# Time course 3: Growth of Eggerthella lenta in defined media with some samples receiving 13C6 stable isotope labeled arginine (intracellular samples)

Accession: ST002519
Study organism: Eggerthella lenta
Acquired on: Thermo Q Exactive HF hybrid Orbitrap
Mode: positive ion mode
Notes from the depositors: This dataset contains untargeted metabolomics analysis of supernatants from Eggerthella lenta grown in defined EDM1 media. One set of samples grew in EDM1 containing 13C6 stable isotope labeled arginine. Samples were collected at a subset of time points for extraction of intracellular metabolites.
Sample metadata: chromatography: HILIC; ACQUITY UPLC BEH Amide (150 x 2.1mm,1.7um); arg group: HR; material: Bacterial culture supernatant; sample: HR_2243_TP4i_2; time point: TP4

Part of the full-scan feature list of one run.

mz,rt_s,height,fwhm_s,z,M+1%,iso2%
196.1782,165,2.4e5,22,-,-,-
141.9693,165,7.4e4,33,-,-,-
340.2601,165,4.6e4,15,-,-,-
140.9665,166,4.3e4,4,-,-,-
214.1491,167,2.5e5,7,-,-,-
176.0741,167,2.2e5,14,-,-,-
164.0741,167,6.6e4,3,-,-,-
214.1393,167,5.6e4,6,-,-,-
144.9766,168,6.4e4,12,-,-,-
144.9626,168,4.8e4,33,-,-,-
200.0745,168,4.3e4,15,-,-,-
196.1553,169,9.8e4,8,-,-,-
299.3061,170,4.3e5,5,1,19,-
80.0496,170,4.5e4,32,-,-,-
146.1178,170,3.0e5,5,-,-,-
214.1191,170,1.3e5,26,-,-,-
215.1052,170,1.2e5,11,-,-,-
186.2222,170,5.3e4,12,-,-,-
140.9666,170,5.3e4,7,-,-,-
99.9692,170,4.9e4,8,-,-,-
90.5071,170,4.3e4,17,-,-,-
230.2478,171,7.8e4,10,-,-,-
74.0936,171,6.1e4,9,-,-,-
99.0554,171,5.8e4,10,-,-,-
313.1435,171,4.5e4,25,-,-,-
214.0704,171,3.1e5,3,-,-,-
214.1157,171,2.0e5,3,-,-,-
214.0604,171,1.1e5,4,-,-,-
198.1960,171,1.0e5,8,-,-,-
214.9774,171,9.2e4,7,-,-,-
213.2075,171,8.9e4,25,-,-,-
196.1529,171,7.9e4,4,-,-,-
182.9978,171,7.7e4,24,-,-,-
182.9701,171,6.2e4,10,-,-,-
99.5124,172,2.3e5,40,-,-,-
182.9403,172,5.8e4,45,-,-,-
228.0084,172,4.7e4,16,-,-,-
232.1134,172,4.5e4,4,-,-,-
123.9645,173,2.2e5,78,-,-,-
218.2120,173,1.2e5,11,-,-,-
214.0638,173,1.1e5,30,-,-,-
136.1123,173,1.0e5,8,-,-,-
89.5068,174,1.4e5,36,-,-,-
201.9764,174,4.4e4,2,-,-,-
246.2429,175,8.8e4,8,-,-,-
141.9287,175,5.3e4,9,-,-,-
200.1918,175,1.1e5,161,-,-,-
464.7232,175,4.6e4,22,-,-,-
140.9667,175,4.4e4,8,-,-,-
214.0296,176,2.3e5,12,-,-,-
180.1383,176,7.9e4,7,-,-,-
306.9021,176,5.6e4,22,-,-,-
258.2426,176,5.2e4,8,-,-,-
198.1769,177,2.7e5,6,-,-,-
103.0867,177,1.3e5,68,-,-,-
214.0563,177,6.6e4,11,-,-,-
214.0484,177,5.9e4,22,-,-,-
99.0918,177,4.3e4,12,-,-,-
214.0356,178,1.7e5,8,-,-,-
156.1385,178,7.6e4,5,-,-,-
233.1220,178,6.3e4,7,-,-,-
394.3529,178,5.4e4,30,-,-,-
183.0316,178,4.8e4,9,-,-,-
177.9802,178,4.7e4,21,-,-,-
288.2900,178,4.6e4,21,-,-,-
99.9692,178,5.2e4,8,-,-,-
110.5218,178,4.9e4,6,-,-,-
404.8168,178,4.6e4,16,-,-,-
214.2043,178,4.5e4,13,-,-,-
141.9521,180,1.9e5,10,-,-,-
200.0743,180,4.3e4,6,-,-,-
271.2747,180,3.9e5,6,1,14,-
141.9665,180,1.6e5,5,-,-,-
214.0604,180,5.9e4,5,-,-,-
114.9352,181,4.8e4,5,-,-,-
214.1123,182,2.4e5,7,-,-,-
146.1177,182,1.6e5,6,-,-,-
197.1681,182,1.2e5,9,-,-,-
148.1122,182,9.7e4,17,-,-,-
215.1048,182,9.5e4,5,-,-,-
198.1960,182,8.6e4,6,-,-,-
196.2186,182,7.0e4,24,-,-,-
141.9890,182,6.3e4,16,-,-,-
126.1279,182,6.0e4,17,-,-,-
78.0423,182,5.1e4,18,-,-,-
320.8843,182,4.7e4,21,-,-,-
432.8232,182,4.6e4,9,-,-,-
88.0951,182,4.4e4,32,-,-,-
214.1452,182,2.9e5,20,-,-,-
144.9759,183,6.6e4,5,-,-,-
214.0672,183,1.9e5,8,-,-,-
215.1046,183,9.8e4,5,-,-,-
214.1262,183,8.8e4,10,-,-,-
196.1873,183,5.6e4,8,-,-,-
99.9691,183,5.0e4,3,-,-,-
140.0965,183,4.4e4,10,-,-,-
300.1990,184,1.8e5,6,-,-,-
435.8199,184,5.3e4,22,-,-,-
407.8238,184,4.8e4,33,-,-,-
400.8223,184,4.8e4,39,-,-,-
